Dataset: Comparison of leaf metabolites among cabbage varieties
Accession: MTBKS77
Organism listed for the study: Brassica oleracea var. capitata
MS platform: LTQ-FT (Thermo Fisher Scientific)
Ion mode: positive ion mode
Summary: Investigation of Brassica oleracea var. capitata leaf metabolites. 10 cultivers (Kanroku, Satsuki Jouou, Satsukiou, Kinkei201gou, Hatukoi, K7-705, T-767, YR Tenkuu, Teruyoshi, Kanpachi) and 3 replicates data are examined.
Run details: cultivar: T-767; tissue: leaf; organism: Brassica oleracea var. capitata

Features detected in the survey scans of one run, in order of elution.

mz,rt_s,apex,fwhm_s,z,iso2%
381.040,2647,7.4e3,7,-,-
381.035,2649,3.9e4,18,-,-
463.130,2649,3.0e4,30,1,-
726.376,2651,1.4e4,12,-,-
345.281,2653,1.4e4,14,-,-
235.165,2653,1.1e4,49,-,-
223.634,2653,1.0e4,30,-,-
1125.724,2653,9.1e3,25,-,-
611.262,2653,5.2e3,19,-,-
304.623,2653,4.7e3,11,-,-
343.266,2655,5.7e3,16,-,-
309.997,2656,1.9e4,14,-,-
345.282,2658,1.7e4,28,-,-
1119.765,2658,6.2e3,21,-,-
382.029,2662,3.4e4,14,-,-
308.000,2662,2.7e4,23,-,-
562.321,2664,6.9e3,14,-,-
143.117,2665,8.1e3,28,-,-
327.271,2667,2.7e4,14,-,-
643.587,2667,1.4e4,68,-,-
223.635,2667,1.3e4,34,-,-
551.853,2669,2.3e4,85,-,-
1495.707,2669,1.7e4,110,-,-
539.624,2669,1.6e4,51,-,-
610.274,2669,1.6e4,18,-,-
1125.615,2669,1.1e4,25,-,-
198.185,2669,1.1e4,12,-,-
309.997,2670,2.3e4,19,-,-
727.348,2670,1.1e4,12,-,-
308.000,2672,2.6e4,9,-,-
609.237,2672,9.0e3,62,-,-
1124.722,2674,2.4e4,89,-,-
376.021,2674,1.2e4,61,-,-
341.250,2674,1.0e4,17,-,-
266.232,2676,3.1e4,23,-,-
810.454,2676,1.1e4,64,-,-
359.751,2676,1.1e4,11,-,-
612.290,2676,1.0e4,19,-,-
311.995,2676,9.5e3,12,-,-
541.281,2678,3.5e4,32,-,-
818.914,2678,9.8e3,9,-,-
1101.631,2678,9.3e3,21,-,-
377.046,2679,9.8e3,16,-,-
1125.755,2679,9.0e3,16,-,-
249.206,2681,1.6e4,46,-,-
730.437,2683,3.1e4,9,1,-
327.271,2683,2.5e4,14,-,-
480.157,2683,2.1e4,124,-,-
235.165,2683,1.2e4,23,-,-
810.955,2683,6.9e3,30,-,-
391.284,2685,1.1e4,27,-,-
223.640,2685,8.7e3,12,-,-
266.232,2686,3.4e4,7,-,-
463.130,2686,3.0e4,69,-,-
718.547,2686,1.8e4,39,-,-
1102.620,2686,1.2e4,94,-,-
1123.533,2686,8.3e3,18,-,-
726.344,2688,1.9e4,16,-,-
1118.793,2688,1.0e4,20,-,-
519.138,2688,7.7e3,16,-,-
327.271,2690,2.8e4,13,-,-
267.172,2690,2.1e4,13,-,-
380.040,2690,2.0e4,25,-,-
726.376,2690,1.9e4,16,-,-
540.927,2690,9.0e3,61,-,-
469.353,2692,3.9e4,146,-,-
954.557,2692,3.2e4,59,-,-
1139.570,2692,9.7e3,30,-,-
641.270,2694,1.6e4,100,-,-
308.000,2695,3.5e4,34,-,-
551.351,2695,3.2e4,47,-,-
812.417,2695,1.6e4,20,-,-
954.645,2695,1.3e4,54,-,-
614.462,2695,1.3e4,40,-,-
1102.769,2695,1.1e4,16,-,-
954.667,2695,1.0e4,36,-,-
540.621,2695,9.4e3,47,-,-
937.589,2697,3.7e4,43,-,-
776.539,2697,2.9e4,50,-,-
377.046,2699,1.3e4,27,-,-
376.051,2699,7.8e3,25,-,-
775.521,2701,1.4e4,34,-,-
956.564,2701,8.9e3,29,-,-
381.026,2701,5.4e3,11,-,-
382.029,2704,3.1e4,20,-,-
1218.773,2704,1.2e4,38,-,-
777.542,2704,1.2e4,17,-,-
957.624,2704,1.1e4,20,-,-
380.040,2706,1.6e4,29,-,-
539.617,2706,1.2e4,15,-,-
776.524,2706,8.2e3,9,-,-
981.972,2706,8.0e3,7,-,-
613.458,2708,2.0e4,55,-,-
960.573,2708,1.6e4,49,-,-
378.018,2708,1.0e4,66,-,-
975.546,2708,8.3e3,16,-,-
938.592,2710,2.2e4,50,-,-
615.489,2710,1.6e4,36,-,-
1279.208,2710,1.6e4,52,2,-
345.282,2710,1.6e4,50,-,-
540.593,2710,1.2e4,43,-,-
311.994,2710,1.2e4,27,-,-
1118.789,2710,7.3e3,11,-,-
613.472,2712,2.0e4,26,-,-
493.117,2712,1.7e4,75,-,-
955.560,2712,1.7e4,62,-,-
378.048,2712,8.8e3,14,-,-
327.271,2714,2.2e4,24,-,-
613.504,2714,1.4e4,33,-,-
1139.571,2714,1.3e4,46,1,-
955.650,2714,8.1e3,48,-,-
495.114,2715,1.7e4,78,-,-
1121.729,2715,1.1e4,24,-,-
579.270,2715,1.1e4,9,-,-
811.902,2715,9.7e3,40,-,-
810.454,2715,7.4e3,11,2,-
309.997,2717,2.3e4,50,-,-
537.149,2717,1.7e4,13,-,-
1133.741,2717,1.2e4,23,-,-
389.111,2717,1.0e4,34,-,-
959.570,2719,2.4e4,50,-,-
872.536,2719,1.1e4,12,-,-
341.250,2719,7.2e3,20,-,-
810.343,2719,6.7e3,16,-,-
308.000,2721,2.6e4,25,-,-
1219.779,2723,1.3e4,12,-,-
727.348,2724,9.5e3,45,-,-
1118.764,2724,8.5e3,50,-,-
307.994,2724,6.4e3,11,-,-
1495.699,2726,1.7e4,23,-,-
554.153,2726,5.9e3,16,-,-
740.522,2729,1.9e4,59,-,-
1218.776,2729,1.3e4,14,-,-
540.622,2729,8.0e3,16,-,-
378.048,2729,6.2e3,16,-,-
236.188,2729,4.8e3,19,-,-
1120.652,2733,8.2e3,10,-,-
266.233,2735,3.3e4,34,-,-
249.206,2735,1.4e4,16,-,-
376.022,2735,1.3e4,23,-,-
327.271,2736,2.9e4,21,-,-
551.351,2736,2.9e4,14,-,-
818.914,2736,1.6e4,24,-,-
828.466,2738,1.1e4,9,-,-
309.997,2740,2.4e4,24,-,-
811.904,2740,1.4e4,17,-,-
539.616,2740,1.1e4,10,-,-
541.614,2742,1.4e4,32,-,-
378.019,2742,1.1e4,26,-,-
1123.534,2742,9.7e3,24,-,-
235.173,2743,1.0e4,100,-,-
266.232,2747,2.9e4,19,-,-
741.525,2747,1.2e4,31,-,-
1105.667,2747,1.0e4,23,-,-
495.113,2749,1.6e4,24,-,-
249.206,2749,1.5e4,9,-,-
343.266,2750,8.1e3,36,-,-
1101.768,2750,7.4e3,22,-,-
726.345,2752,2.5e4,19,-,-
613.456,2752,9.2e3,15,-,-
308.000,2754,3.5e4,16,-,-
810.938,2754,1.3e4,55,-,-
1066.639,2754,1.1e4,15,-,-
1125.725,2754,1.0e4,20,-,-
327.271,2757,2.8e4,18,-,-
309.997,2757,2.1e4,11,-,-
1132.739,2759,1.6e4,85,-,-
554.160,2759,7.9e3,11,-,-
1102.620,2760,1.1e4,23,-,-
1105.665,2762,8.1e3,7,-,-
345.282,2764,2.0e4,43,-,-
327.264,2764,9.3e3,31,-,-
579.269,2764,9.0e3,15,-,-
716.550,2764,7.7e3,18,-,-
327.271,2765,3.2e4,10,-,-
249.206,2765,1.6e4,25,-,-
1495.706,2765,1.5e4,40,-,-
810.454,2765,1.1e4,20,-,-
1122.733,2765,6.5e3,12,-,-
519.138,2767,1.0e4,21,-,-
382.029,2770,3.1e4,38,-,-
223.643,2770,1.6e4,13,-,-
1218.775,2770,1.4e4,21,1,-
269.812,2770,1.1e4,18,-,-
308.000,2772,3.2e4,10,-,-
327.271,2772,3.0e4,8,-,-
609.238,2772,1.4e4,84,-,-
224.185,2772,9.0e3,11,-,-
1124.540,2772,8.7e3,28,-,-
1104.705,2773,1.2e4,38,-,-
540.622,2773,6.7e3,6,-,-
758.468,2775,2.0e4,8,-,-
311.995,2775,8.0e3,20,-,-
309.997,2777,2.5e4,16,-,-
610.274,2777,1.7e4,8,-,-
397.382,2777,1.1e4,20,-,-
726.345,2778,2.8e4,16,1,-
981.472,2778,1.1e4,23,-,-
810.955,2778,9.4e3,35,-,-
775.537,2778,9.2e3,8,-,-
